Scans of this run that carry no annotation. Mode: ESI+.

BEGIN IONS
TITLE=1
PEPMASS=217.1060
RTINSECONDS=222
217.106 100
151.944 12
194.967 11
188.009 10
174.954 10
151.987 8
174.862 8
80.947 8
135.926 8
169.991 8
134.994 7
158.084 6
169.062 6
134.956 6
END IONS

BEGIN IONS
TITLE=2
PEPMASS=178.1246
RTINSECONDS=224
178.124 100
158.966 14
98.984 11
161.012 11
135.925 10
143.971 9
120.054 9
125.967 9
119.047 8
84.960 6
155.976 6
142.993 6
153.006 4
END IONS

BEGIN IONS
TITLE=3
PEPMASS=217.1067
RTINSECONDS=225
217.108 100
192.978 26
174.957 22
133.932 21
151.939 19
185.078 15
210.930 12
211.915 12
201.165 11
90.978 10
159.012 10
116.003 8
158.084 8
211.987 8
END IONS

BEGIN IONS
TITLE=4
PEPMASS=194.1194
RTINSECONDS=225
194.116 100
135.042 17
135.935 16
107.089 13
131.962 12
133.929 12
156.077 12
98.973 11
109.990 11
178.994 11
152.936 10
175.953 9
169.994 7
END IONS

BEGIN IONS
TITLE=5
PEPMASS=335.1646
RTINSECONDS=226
335.163 100
313.076 11
162.913 10
227.987 9
159.079 9
251.057 9
225.036 8
229.121 8
276.145 8
149.074 8
194.906 8
254.920 8
151.111 7
214.877 7
END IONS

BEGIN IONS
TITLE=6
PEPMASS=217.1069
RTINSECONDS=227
217.106 100
156.891 17
133.933 16
178.064 11
174.959 10
135.922 9
143.086 8
179.034 8
184.948 8
84.057 7
153.938 7
172.073 5
140.002 5
151.948 5
END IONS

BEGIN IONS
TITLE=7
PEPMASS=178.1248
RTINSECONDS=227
178.124 100
119.049 27
135.913 8
162.032 7
167.026 6
174.137 6
END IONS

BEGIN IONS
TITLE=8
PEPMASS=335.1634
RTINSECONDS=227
335.164 100
92.061 15
231.841 13
101.003 12
190.073 12
149.021 12
276.037 11
257.188 11
329.846 10
333.147 10
174.962 10
277.892 10
218.901 9
234.868 9
END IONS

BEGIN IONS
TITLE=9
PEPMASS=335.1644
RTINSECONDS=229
335.163 100
115.037 10
121.105 9
184.884 8
227.194 8
195.965 7
228.208 7
312.954 7
319.288 7
225.047 7
284.842 7
313.939 7
333.207 7
292.896 6
END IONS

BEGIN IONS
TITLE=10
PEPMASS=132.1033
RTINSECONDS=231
86.098 100
132.104 85
113.965 22
111.021 17
87.050 15
121.037 14
116.990 8
116.973 6
END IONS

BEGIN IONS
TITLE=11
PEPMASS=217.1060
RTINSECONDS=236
217.106 100
133.931 26
133.912 15
192.965 14
213.010 10
177.026 9
128.070 9
195.019 8
107.070 8
134.959 8
153.941 8
175.980 8
172.951 8
194.961 8
END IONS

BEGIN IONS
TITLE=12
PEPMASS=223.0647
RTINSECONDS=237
223.064 100
209.012 20
159.972 18
211.013 17
196.978 17
212.880 17
185.020 15
155.978 14
176.158 13
180.966 13
195.114 13
149.140 11
201.016 10
END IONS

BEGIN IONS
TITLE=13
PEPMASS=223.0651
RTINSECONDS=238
223.062 100
207.040 23
209.013 17
164.846 15
200.977 14
220.133 12
155.059 11
200.953 11
158.015 10
135.045 10
205.196 9
97.967 8
177.067 8
182.991 8
END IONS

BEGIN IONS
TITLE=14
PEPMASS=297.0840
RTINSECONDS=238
148.193 100
284.031 52
105.033 34
219.145 30
250.891 30
297.084 30
233.879 29
283.038 29
250.008 27
202.006 26
176.989 24
153.094 23
225.049 23
295.112 23
END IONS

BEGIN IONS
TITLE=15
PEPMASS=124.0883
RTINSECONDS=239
124.088 100
82.952 44
119.031 41
114.966 18
END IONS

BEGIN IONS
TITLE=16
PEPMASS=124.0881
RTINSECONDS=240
124.090 100
90.953 28
113.956 14
117.947 12
END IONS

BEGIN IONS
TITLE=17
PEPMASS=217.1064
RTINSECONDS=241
217.107 100
191.975 10
151.947 10
193.995 7
133.973 6
175.127 6
153.939 6
174.966 6
175.025 6
98.975 6
187.109 5
156.890 5
155.955 4
177.960 4
END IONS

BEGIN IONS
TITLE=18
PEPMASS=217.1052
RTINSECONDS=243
217.107 100
133.929 13
193.003 11
192.969 6
194.078 6
174.980 6
180.986 6
153.937 5
174.965 5
152.969 5
191.993 5
117.071 4
193.024 4
203.893 4
END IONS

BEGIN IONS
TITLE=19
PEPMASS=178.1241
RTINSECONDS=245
178.122 100
166.794 13
119.962 11
96.940 10
118.970 10
149.008 9
100.993 8
155.944 8
135.924 7
144.092 7
131.002 7
128.064 7
125.969 7
150.092 7
END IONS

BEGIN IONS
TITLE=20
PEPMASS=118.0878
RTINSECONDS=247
118.087 100
96.012 17
85.949 15
93.003 5
END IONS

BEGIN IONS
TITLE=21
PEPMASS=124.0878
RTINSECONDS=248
124.087 100
102.947 27
END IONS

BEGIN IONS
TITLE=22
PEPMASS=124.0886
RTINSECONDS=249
124.089 100
113.971 31
109.950 24
99.948 17
116.976 17
79.053 15
END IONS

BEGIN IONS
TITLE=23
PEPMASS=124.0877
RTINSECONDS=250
115.967 100
124.089 75
81.015 46
79.054 32
END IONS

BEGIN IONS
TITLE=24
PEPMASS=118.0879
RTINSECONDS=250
118.088 100
94.947 13
96.961 9
76.934 7
108.962 6
END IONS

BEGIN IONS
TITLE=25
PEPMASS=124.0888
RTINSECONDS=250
124.087 100
84.961 28
121.883 11
END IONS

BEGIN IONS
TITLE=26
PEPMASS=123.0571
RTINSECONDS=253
123.056 100
81.068 7
116.971 5
113.962 4
END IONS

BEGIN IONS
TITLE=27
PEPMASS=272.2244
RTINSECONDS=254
90.057 100
272.224 64
91.057 17
191.085 10
170.979 9
229.111 9
258.921 9
189.983 8
132.991 6
229.931 6
213.879 6
139.992 5
251.797 5
197.021 4
END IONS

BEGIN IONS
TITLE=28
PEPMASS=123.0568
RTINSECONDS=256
123.056 100
99.948 12
113.965 7
END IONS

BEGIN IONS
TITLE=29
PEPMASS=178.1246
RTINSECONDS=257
178.122 100
119.050 15
143.096 8
97.964 7
129.075 7
75.082 6
133.981 6
155.979 6
149.011 5
89.062 5
153.936 4
160.048 4
138.054 3
END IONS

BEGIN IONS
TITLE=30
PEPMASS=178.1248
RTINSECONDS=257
178.123 100
119.051 27
158.965 17
155.979 13
157.026 8
91.058 8
135.937 7
161.096 6
END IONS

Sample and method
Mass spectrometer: maXis
Run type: blank
Study: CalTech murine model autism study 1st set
